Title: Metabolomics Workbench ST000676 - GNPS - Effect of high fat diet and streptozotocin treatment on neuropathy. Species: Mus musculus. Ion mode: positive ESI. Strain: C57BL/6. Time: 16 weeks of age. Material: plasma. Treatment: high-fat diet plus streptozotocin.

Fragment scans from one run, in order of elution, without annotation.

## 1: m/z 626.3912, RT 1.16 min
568.339=100,184.073=16,626.393=15,550.329=7,104.107=2

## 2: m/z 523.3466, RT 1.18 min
523.347=100,184.073=21,186.077=15,185.077=12,187.082=3,505.339=3,86.097=1,450.152=1,521.686=1,127.001=1,463.170=1,506.276=1

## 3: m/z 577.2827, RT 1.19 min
577.285=100,519.324=58,503.190=8,59.062=7,518.331=6,569.345=5,184.071=4,104.109=4,546.748=4,448.267=3,367.198=2,419.180=2,560.392=2,518.317=1,279.157=1,531.244=1,501.333=1,494.332=1

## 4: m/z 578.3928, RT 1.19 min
520.339=100,184.073=30,578.392=17,502.326=5,566.324=3,531.247=1

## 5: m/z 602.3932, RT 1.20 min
544.337=100,184.073=18,602.392=15,526.326=5,104.107=1

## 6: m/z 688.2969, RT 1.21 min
688.295=100,606.297=64,590.321=41,585.188=22,653.309=14,531.237=13,568.334=11,628.231=8,539.323=7,671.349=6,585.211=6,542.326=6,274.270=6,575.305=6,547.235=5,584.299=5,483.248=5,628.283=5

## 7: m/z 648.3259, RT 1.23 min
566.318=100,507.247=34,485.206=19,588.304=12,104.106=4,590.318=4,383.251=3,146.983=3,531.256=3,520.359=3,586.211=2,262.074=2,184.073=2,514.202=2,512.177=2,361.262=2,520.331=2,88.110=1

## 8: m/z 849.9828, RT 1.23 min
590.323=100,849.977=63,566.321=43,542.323=27,531.252=20,568.336=11,507.249=10,483.247=10,567.322=8,591.338=8,558.282=4,532.252=4,567.353=3,591.306=3,520.339=3,531.215=3,484.247=3,407.237=3

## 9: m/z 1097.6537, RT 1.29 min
1039.660=100,1085.652=34,542.320=22,566.322=17,1061.655=14,590.318=12,520.339=12,544.339=10,568.334=10,1086.656=7,483.248=4,570.345=3,569.342=3,571.344=2,543.336=2,567.323=2,591.320=2,531.243=2

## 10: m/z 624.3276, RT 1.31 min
542.318=100,624.319=92,503.186=38,483.249=33,461.203=20,564.239=16,564.302=14,104.108=3,337.273=2,367.198=2,146.981=2,594.286=1,359.251=1,566.307=1

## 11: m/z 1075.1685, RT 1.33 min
1063.664=100,1064.668=92,1039.667=83,1062.650=80,1061.652=64,520.336=60,1040.667=55,542.322=50,544.339=37,521.342=23,543.323=23,566.315=18,568.332=13,567.320=11,545.337=10,1071.721=9,1065.661=8,550.344=6

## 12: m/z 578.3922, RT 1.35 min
520.339=100,578.393=14,184.073=12,502.328=7,104.108=2

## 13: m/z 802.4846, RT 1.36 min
542.319=100,802.480=45,520.336=42,543.325=32,483.243=20,544.333=16,566.321=16,521.339=10,484.250=7,545.339=5,184.072=4,104.107=3,507.246=3,519.330=2,332.322=2,518.318=2,502.320=2,479.172=1

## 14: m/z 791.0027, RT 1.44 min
542.319=100,520.339=54,543.324=15,518.318=12,483.251=11,566.323=8,521.335=7,544.336=7,184.073=6,519.331=5,496.339=5,484.246=4,104.108=3,497.344=3,502.335=2,731.251=2,568.333=2,459.252=2

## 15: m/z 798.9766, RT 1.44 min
798.976=100,104.109=5,539.314=4,558.306=4,542.319=3,520.335=3,543.340=2,518.311=2,543.312=2,502.342=2,548.275=1,560.298=1,535.303=1,483.270=1,567.318=1,534.297=1,499.206=1,483.250=1

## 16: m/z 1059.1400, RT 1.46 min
1059.143=100,558.295=39,518.321=31,998.512=31,520.345=18,542.327=15,568.343=10,534.295=7,543.322=6,559.306=6,542.299=5,582.297=5,570.355=5,496.348=4,519.327=4,499.222=4,571.374=4,104.106=4

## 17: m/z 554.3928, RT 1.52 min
496.339=100,184.073=19,554.393=15,478.330=9,104.108=3

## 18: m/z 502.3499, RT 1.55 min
502.348=100,443.269=31,361.275=18,484.284=8,485.349=6,313.273=3,104.107=2,399.257=2,359.202=2,330.280=2,485.291=2,287.237=2,189.165=1,269.224=1,161.017=1,291.232=1,319.282=1,399.240=1

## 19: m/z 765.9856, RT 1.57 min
518.322=100,765.983=27,459.248=22,519.323=8,460.251=2,104.106=2

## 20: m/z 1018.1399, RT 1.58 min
1018.130=100,496.337=25,522.348=20,184.072=13,497.344=11,523.358=9,518.322=5,991.679=3,523.378=2,1013.652=2,1013.679=2,478.326=2,504.340=2,519.321=2,625.448=1,521.344=1,625.471=1,510.360=1

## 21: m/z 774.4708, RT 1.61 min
534.295=100,774.474=67,518.324=54,535.303=49,496.342=39,519.326=24,459.249=14,475.221=13,611.173=12,536.298=10,104.107=9,714.259=7,716.449=6,716.431=5,476.230=4,460.254=4,184.071=3,762.976=3

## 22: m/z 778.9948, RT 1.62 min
518.320=100,544.335=39,778.992=38,459.247=20,519.325=11,485.255=6,545.337=4,496.347=3,104.107=2,534.293=2,485.281=2,543.316=1,719.293=1,460.249=1,566.325=1,496.327=1,184.074=1,542.325=1

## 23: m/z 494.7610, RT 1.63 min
229.004=100,478.331=66,184.074=65,431.184=50,227.187=39,477.360=26,477.218=26,435.156=25,222.907=24,104.112=20,463.759=17,88.112=17,435.190=13,435.168=13,222.795=12,192.950=11,476.322=9

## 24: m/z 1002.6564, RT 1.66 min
991.670=100,1002.655=83,496.338=22,992.671=21,518.320=13,497.342=3,459.247=2,599.440=1,519.323=1,478.332=1

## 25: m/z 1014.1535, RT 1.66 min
518.321=100,1014.153=71,519.324=55,459.246=23,460.251=8,1011.406=4,104.107=2,599.437=2,600.449=2,510.356=1,520.325=1,511.356=1

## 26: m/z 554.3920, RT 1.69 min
496.339=100,554.392=14,184.073=13,478.329=9,104.107=3

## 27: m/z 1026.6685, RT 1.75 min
1026.656=100,1013.651=29,518.319=24,544.338=19,523.361=12,522.357=9,493.349=6,492.348=5,524.359=4,1014.677=4,496.339=4,494.349=3,545.344=3,1017.708=2,1014.643=2,966.498=2,519.330=2,573.358=2

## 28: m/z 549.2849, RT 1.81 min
549.282=100,184.073=57,185.077=12,59.063=10,531.376=5,490.225=2,124.997=2,504.331=2,505.344=2,119.088=2,86.097=1,504.348=1,435.163=1,104.107=1,490.266=1,235.155=1,467.179=1,297.135=1

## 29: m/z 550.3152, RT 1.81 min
550.308=100,533.293=65,184.073=23,119.085=18,237.164=16,309.134=9,185.082=7,413.201=6,133.063=5,279.119=5,491.235=5,186.076=3,59.063=3,297.134=3,135.079=3,504.349=3,447.250=3,129.055=2

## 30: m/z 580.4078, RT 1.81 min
522.356=100,580.409=14,184.074=12,504.345=9,104.108=3

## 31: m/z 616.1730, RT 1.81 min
616.176=100,557.166=10,417.258=4,416.258=4,415.251=2,557.286=2,133.085=1,89.061=1,498.152=1,177.113=1,134.089=1,545.334=1,518.341=1,599.314=1,497.168=1

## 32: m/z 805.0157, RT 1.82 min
544.337=100,805.011=28,485.266=18,545.340=10,104.107=2,486.274=1

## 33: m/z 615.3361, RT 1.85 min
416.257=100,415.254=75,133.086=32,598.459=22,89.061=15,177.112=15,134.089=8,372.230=6,178.116=5,371.229=5,328.206=5,221.136=5,533.346=3,222.143=3

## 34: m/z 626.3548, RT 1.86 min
544.336=100,485.263=37,463.223=25,566.318=12,568.334=7,104.107=4,184.073=2,346.017=2,550.333=2,331.019=1,146.983=1,511.359=1,510.339=1

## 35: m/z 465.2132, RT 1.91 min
235.147=100,331.145=55,465.220=49,237.164=27,220.124=26,313.134=10,197.072=9,281.109=9,119.086=8,223.147=8,299.120=6,225.067=5,131.085=4,259.012=3,167.062=3,301.140=3,236.157=3,145.099=2

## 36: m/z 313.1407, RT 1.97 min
149.023=100,313.145=90,91.056=85,205.087=42,220.125=21,295.249=10,296.180=9,212.128=7,235.149=7,239.079=5,255.190=4,181.086=4,235.135=4,278.252=3,142.081=3,239.071=3,235.164=3,121.025=2

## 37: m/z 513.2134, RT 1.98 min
457.152=100,513.211=48,184.073=8,495.352=6,186.077=4,185.077=3,104.109=2,393.185=2,187.082=1,105.111=1,510.359=1

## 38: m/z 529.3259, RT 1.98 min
529.328=100,473.131=13,492.352=7,329.206=6,104.109=6,492.332=5,499.792=4,328.210=3,330.218=2,512.402=2,330.202=2,486.260=2,488.201=2,327.299=1,512.421=1,316.954=1,162.949=1,327.280=1

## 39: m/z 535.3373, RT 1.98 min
535.342=100,476.267=16,518.259=14,475.268=5,119.086=3,249.114=1,533.649=1,104.105=1,434.156=1,398.211=1,330.295=1,120.089=1,505.794=1,105.111=1,146.978=1,229.006=1,263.123=1,489.340=1

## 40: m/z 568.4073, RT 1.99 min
510.355=100,568.408=15,184.073=11,492.344=8,104.108=2

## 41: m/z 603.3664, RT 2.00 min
325.212=100,603.361=56,325.359=30,184.072=16,545.335=14,451.209=12,301.135=10,547.339=10,545.361=10,532.330=8,502.284=6,473.283=6,415.209=6,101.108=5,301.153=4,559.219=3,554.340=3,544.349=3

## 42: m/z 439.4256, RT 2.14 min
239.148=100,422.354=84,240.152=81,133.086=26,89.061=19,134.089=10,177.112=6,178.115=4,90.063=4,195.124=3,151.095=3,88.113=3,421.352=2,196.124=2,152.104=2

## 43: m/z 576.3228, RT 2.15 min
576.324=100,531.274=25,88.113=24,119.086=9,397.201=4,263.128=4,133.064=2,411.182=2,307.118=1,433.158=1,574.482=1,243.103=1,237.167=1

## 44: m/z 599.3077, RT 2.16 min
599.312=100,531.272=56,119.087=12,219.174=10,69.046=9,397.202=7,263.126=6,111.092=5,133.065=4,582.258=3,411.190=3,470.249=2,235.147=2,307.121=2,470.222=2,184.074=1,179.106=1,163.113=1

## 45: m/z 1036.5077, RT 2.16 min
531.275=100,548.301=52,1036.512=45,397.200=6,119.085=4,547.267=3,411.182=3,307.119=2,263.130=2,489.220=2

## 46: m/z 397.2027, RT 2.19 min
397.198=100,119.086=57,296.196=35,380.334=18,263.129=13,356.219=12,380.284=11,295.190=8,288.235=8,135.080=7,197.128=7,362.276=5,196.123=4,171.121=4,287.137=4,380.303=4,133.067=4,352.321=4

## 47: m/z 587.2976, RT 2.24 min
587.304=100,458.794=16,428.750=13,459.310=9,429.261=8,59.064=6,557.372=5,546.333=5,428.774=5,546.365=5,240.099=4,101.113=3,551.228=3,373.231=3,531.116=3,556.881=2,488.249=2,99.094=2

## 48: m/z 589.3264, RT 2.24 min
589.325=100,59.063=30,587.449=3,531.272=3,119.085=1

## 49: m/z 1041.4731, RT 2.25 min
553.252=100,1041.467=70,546.350=6,510.352=5,511.363=5,981.479=3,547.366=2,518.314=2,487.274=1,554.271=1,377.273=1

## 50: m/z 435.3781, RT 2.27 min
435.381=100,59.063=19,229.005=5,377.259=5,183.046=4,80.950=4,353.278=2,147.019=2,117.015=2,228.994=1,184.080=1,379.093=1,377.193=1,135.018=1,418.234=1,418.324=1,377.274=1,119.086=1

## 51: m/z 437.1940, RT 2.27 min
437.193=100,295.195=37,377.197=22,355.214=12,355.282=3,396.241=3,313.211=3,336.223=2,377.125=2,396.274=1,303.115=1,395.198=1,261.051=1,377.262=1,395.133=1,294.256=1

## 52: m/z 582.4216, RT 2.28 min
524.371=100,184.074=21,582.425=16,506.362=6,104.107=2

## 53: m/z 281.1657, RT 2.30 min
151.028=100,150.026=75,149.023=50,281.165=25,207.090=19,206.087=8,121.027=5,205.083=4,123.034=4,122.032=3,112.991=2,239.137=2,57.073=2,93.032=1,66.044=1,65.041=1,84.083=1,240.095=1

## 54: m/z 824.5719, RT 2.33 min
824.578=100,546.353=71,465.232=16,487.277=12,568.332=7,104.107=1

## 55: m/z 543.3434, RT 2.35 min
543.343=100,506.359=13,104.108=9,513.804=5,341.305=3,459.219=3,506.287=2,507.361=1,162.946=1,514.309=1,503.247=1,541.616=1,447.219=1,240.100=1,86.098=1,373.200=1,504.802=1,184.074=1

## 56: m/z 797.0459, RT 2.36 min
546.351=100,524.369=66,487.277=12,797.037=12,547.356=8,525.376=5,506.359=3,184.073=3,104.108=2,627.472=1

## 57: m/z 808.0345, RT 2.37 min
546.351=100,808.033=28,487.276=18,547.356=8,104.108=2,488.284=1

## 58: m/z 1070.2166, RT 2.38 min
1070.218=100,546.352=92,547.354=59,487.279=19,488.277=10,1067.308=3,538.381=2,627.468=1,104.107=1,628.468=1,548.362=1,1067.267=1,545.614=1

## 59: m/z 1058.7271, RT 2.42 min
1047.733=100,1058.719=90,524.370=22,1048.736=20,546.353=11,525.375=2,487.278=2,547.357=1,627.468=1,506.360=1

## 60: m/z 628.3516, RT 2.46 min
546.352=100,628.353=81,487.275=39,465.234=23,415.253=16,568.333=12,611.470=6,133.086=4,104.108=4,177.112=2,89.061=2,341.304=1

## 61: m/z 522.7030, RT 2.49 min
184.073=100,459.218=54,504.344=31,491.794=23,500.798=22,506.363=20,104.107=19,501.299=16,477.229=13,492.296=13,88.113=11,460.224=9,59.064=7,403.210=6,492.802=5,125.000=4,86.097=4,341.301=4

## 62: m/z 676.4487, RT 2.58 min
676.452=100,616.176=75,184.073=18,557.161=1,617.181=1,659.284=1

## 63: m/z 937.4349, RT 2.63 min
937.439=100,659.287=92,301.141=38,637.304=5,583.385=3,638.312=3,654.330=2,584.388=2,219.175=1,655.335=1

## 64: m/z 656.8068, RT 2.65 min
639.310=100,637.305=100,640.315=44,656.806=41,583.247=40,581.243=32,654.330=17,584.249=13,582.245=10,638.308=9,527.186=8,525.182=7,526.186=4,648.292=4,528.182=3,337.024=2,395.091=2,393.088=2

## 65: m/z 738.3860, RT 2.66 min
637.304=100,102.128=60,581.244=27,102.093=9,659.283=7,525.182=5,736.072=3,101.109=3

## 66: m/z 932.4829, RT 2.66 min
637.304=100,654.331=66,932.483=17,581.236=8,279.157=2

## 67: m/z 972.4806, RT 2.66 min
637.303=100,654.331=52,972.478=33,638.310=25,581.241=17,655.333=9,582.246=3,525.174=2

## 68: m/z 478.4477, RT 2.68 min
478.447=100,88.114=51,461.277=3,460.332=3,309.235=3,461.360=3,443.305=2,337.267=2,408.364=2,371.080=2,167.991=1,408.350=1

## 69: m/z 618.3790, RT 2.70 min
618.372=100,88.113=25,531.269=7,559.177=2,119.084=2,616.392=2,560.366=2,88.079=2,263.128=1,557.168=1,235.153=1,411.162=1

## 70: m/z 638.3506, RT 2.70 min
582.245=100,526.183=26,581.242=17,525.176=10,337.023=6,393.085=6,394.088=5,470.119=4,621.313=4,338.027=3,469.116=2,636.277=2

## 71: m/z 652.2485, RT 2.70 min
635.286=100,184.073=27,643.322=10,644.335=7,579.229=5,645.326=3,582.246=3,637.311=2,579.200=2,644.309=2,526.193=1,417.235=1,361.162=1,186.092=1

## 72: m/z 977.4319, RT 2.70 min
977.435=100,659.287=98,660.288=15,659.785=2,638.316=2,639.315=1,968.939=1

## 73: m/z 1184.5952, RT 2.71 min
531.273=100,1184.599=53,637.303=13,548.299=12,654.328=6,397.201=5,411.181=3,119.085=2,307.117=2,263.128=1

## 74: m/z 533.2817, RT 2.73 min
533.279=100,119.086=21,120.090=12,399.207=5,133.065=5,413.187=4,474.300=4,134.068=3,264.132=3,263.126=3,473.222=2,398.197=2,265.135=2,121.093=2,117.069=2,245.111=1,397.203=1,237.158=1
